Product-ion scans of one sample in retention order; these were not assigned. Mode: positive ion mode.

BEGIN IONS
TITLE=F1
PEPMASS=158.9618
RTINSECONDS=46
81.9377 5
88.9313 5
90.9463 5
90.9678 6
97.9689 51
113.9638 55
115.9777 9
117.0046 5
117.9578 9
118.9459 5
128.9450 6
131.9739 39
132.0011 5
135.9788 5
136.9553 6
137.9812 6
140.9580 5
141.9588 100
142.1051 5
143.0807 10
148.9769 7
154.1419 5
END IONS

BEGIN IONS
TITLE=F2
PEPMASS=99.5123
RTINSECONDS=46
87.0052 100
88.0340 7
96.0099 81
97.0092 41
97.0306 37
END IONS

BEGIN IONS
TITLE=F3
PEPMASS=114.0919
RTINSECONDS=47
101.5268 28
114.0911 100
END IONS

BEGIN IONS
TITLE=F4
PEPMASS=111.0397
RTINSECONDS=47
87.0028 30
88.0266 34
90.0072 29
99.0127 100
100.0301 31
105.0197 38
108.9594 29
END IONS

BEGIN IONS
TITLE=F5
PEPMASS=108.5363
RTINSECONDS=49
87.0019 90
88.0098 100
90.9437 83
97.0268 93
END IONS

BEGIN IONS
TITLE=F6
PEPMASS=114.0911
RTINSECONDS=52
75.9266 15
114.0905 100
END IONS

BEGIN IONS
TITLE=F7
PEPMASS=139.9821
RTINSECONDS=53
84.9613 73
98.9561 100
102.9701 78
113.0962 82
116.9616 98
120.9838 100
121.0516 18
123.9449 31
131.1329 25
END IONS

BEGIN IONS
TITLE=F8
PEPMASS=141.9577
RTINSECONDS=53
83.0191 42
88.0191 5
89.9412 73
97.9906 39
117.9656 100
123.0281 40
125.0940 38
END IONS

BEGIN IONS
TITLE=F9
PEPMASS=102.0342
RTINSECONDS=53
79.0166 51
88.0208 100
92.0480 15
97.0267 49
END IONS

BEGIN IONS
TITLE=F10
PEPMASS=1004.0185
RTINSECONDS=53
337.1069 23
394.3479 17
401.9998 20
658.0547 15
716.6066 10
791.9716 19
802.6819 12
803.8820 10
810.7278 12
820.6068 15
840.5729 23
866.9843 13
868.8584 11
883.3510 29
898.1660 24
943.7897 12
944.0049 100
944.1257 12
944.9860 21
946.0263 25
969.2120 15
END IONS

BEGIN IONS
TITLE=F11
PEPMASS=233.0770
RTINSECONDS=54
140.9888 35
163.9612 10
164.8916 24
173.0805 49
187.1378 53
197.1230 30
211.1522 33
217.1080 86
217.1478 26
218.1479 28
233.0775 100
END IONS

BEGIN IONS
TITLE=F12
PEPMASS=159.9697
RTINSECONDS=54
84.9558 33
97.0620 42
97.9670 77
113.9656 55
125.0584 39
125.9872 37
131.9697 52
132.0199 18
132.1387 24
132.9673 31
142.9595 51
142.9857 42
159.9676 100
END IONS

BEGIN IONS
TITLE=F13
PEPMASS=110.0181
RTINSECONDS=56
87.0037 32
96.0072 44
98.0148 62
98.9908 22
99.0140 100
END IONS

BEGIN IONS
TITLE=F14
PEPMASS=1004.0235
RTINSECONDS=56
273.1016 14
457.0903 34
487.1194 40
565.5887 5
574.8407 21
591.8226 23
634.1194 33
736.7662 5
864.4514 34
904.6833 22
917.0668 27
942.6172 32
943.9904 100
944.1010 47
944.9717 38
945.9649 21
950.0107 32
957.0825 10
END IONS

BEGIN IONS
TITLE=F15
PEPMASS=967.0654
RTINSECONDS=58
361.9409 30
463.7917 14
543.9573 21
566.9890 18
578.7270 20
654.7440 13
678.0052 34
680.9227 15
696.8835 16
784.6094 19
789.9786 25
822.7150 27
829.7949 11
833.4468 12
885.3489 15
922.0092 100
923.0084 21
923.0558 18
923.5439 19
924.0393 27
943.9421 14
962.9402 18
END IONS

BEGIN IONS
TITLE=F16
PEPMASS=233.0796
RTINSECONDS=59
172.9575 33
173.0909 27
174.2068 23
215.0728 51
215.9892 32
217.1448 28
233.0788 100
END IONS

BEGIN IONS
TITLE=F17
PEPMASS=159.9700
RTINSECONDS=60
84.9649 47
88.9353 46
97.9718 48
99.0818 45
105.9915 18
113.9655 54
131.9742 29
141.9581 46
149.9891 47
159.9718 100
END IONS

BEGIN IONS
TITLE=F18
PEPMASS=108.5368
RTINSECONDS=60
87.0055 30
97.5149 28
98.5128 100
98.6410 4
98.8682 15
END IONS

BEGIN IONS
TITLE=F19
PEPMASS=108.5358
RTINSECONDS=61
89.5061 38
92.1758 9
97.5149 41
98.5110 100
END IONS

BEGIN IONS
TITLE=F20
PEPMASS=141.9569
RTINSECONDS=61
82.0258 100
122.9769 54
124.0201 22
131.9719 34
END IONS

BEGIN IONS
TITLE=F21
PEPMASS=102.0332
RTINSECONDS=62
79.0165 60
88.0257 100
97.0237 51
END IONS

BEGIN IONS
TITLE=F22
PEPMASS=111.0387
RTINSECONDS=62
78.8912 32
79.0183 34
87.0057 100
88.0209 7
96.0092 45
97.0091 33
97.0275 59
98.9019 12
99.0126 46
99.9684 16
105.0115 42
END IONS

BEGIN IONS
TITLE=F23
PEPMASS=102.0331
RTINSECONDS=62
79.0166 31
88.0235 100
97.0287 56
100.0340 64
END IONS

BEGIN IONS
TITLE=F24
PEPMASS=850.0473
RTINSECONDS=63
159.8759 6
245.9314 26
246.9238 28
299.9402 45
306.0129 27
338.8647 55
494.6688 56
523.9438 45
544.9686 32
557.1061 59
595.0043 38
675.6780 24
679.6110 33
694.0160 31
719.7336 38
721.9860 25
808.0023 100
810.0033 43
850.0522 26
END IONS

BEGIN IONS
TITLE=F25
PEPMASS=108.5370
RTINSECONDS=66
86.0053 50
87.0038 50
87.8402 33
89.5062 52
89.9657 23
90.3432 33
90.5266 50
98.5139 100
END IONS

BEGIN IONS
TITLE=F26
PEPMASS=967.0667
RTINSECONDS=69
225.1113 14
269.0301 39
400.3632 4
411.0219 37
455.9138 4
622.5289 25
660.1011 4
677.9846 23
735.8061 9
786.9500 20
838.5509 10
876.1512 22
900.8308 19
922.0040 100
922.3481 28
922.9930 27
923.0294 89
924.0454 16
END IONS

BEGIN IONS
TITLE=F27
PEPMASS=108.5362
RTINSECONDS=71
96.0053 31
97.5122 34
97.9296 15
98.5103 100
99.8611 41
106.1595 33
END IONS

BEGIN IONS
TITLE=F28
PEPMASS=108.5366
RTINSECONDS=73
77.9967 39
87.0036 35
89.5043 34
98.5131 100
98.5739 6
END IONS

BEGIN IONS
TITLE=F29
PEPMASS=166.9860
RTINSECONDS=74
84.9612 75
102.9761 60
114.9664 61
118.0347 84
131.9491 53
143.9977 60
144.9606 49
149.0814 100
151.0973 87
164.1011 69
166.9889 79
END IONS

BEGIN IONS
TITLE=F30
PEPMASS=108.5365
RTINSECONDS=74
78.2304 19
87.0060 51
96.0111 39
98.5125 100
98.6095 6
100.5177 52
END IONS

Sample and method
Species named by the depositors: Homo sapiens
Instrument: maXis
Preparation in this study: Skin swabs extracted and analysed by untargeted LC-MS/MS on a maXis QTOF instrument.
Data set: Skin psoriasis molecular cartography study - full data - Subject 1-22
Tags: Skin, Psoriasis
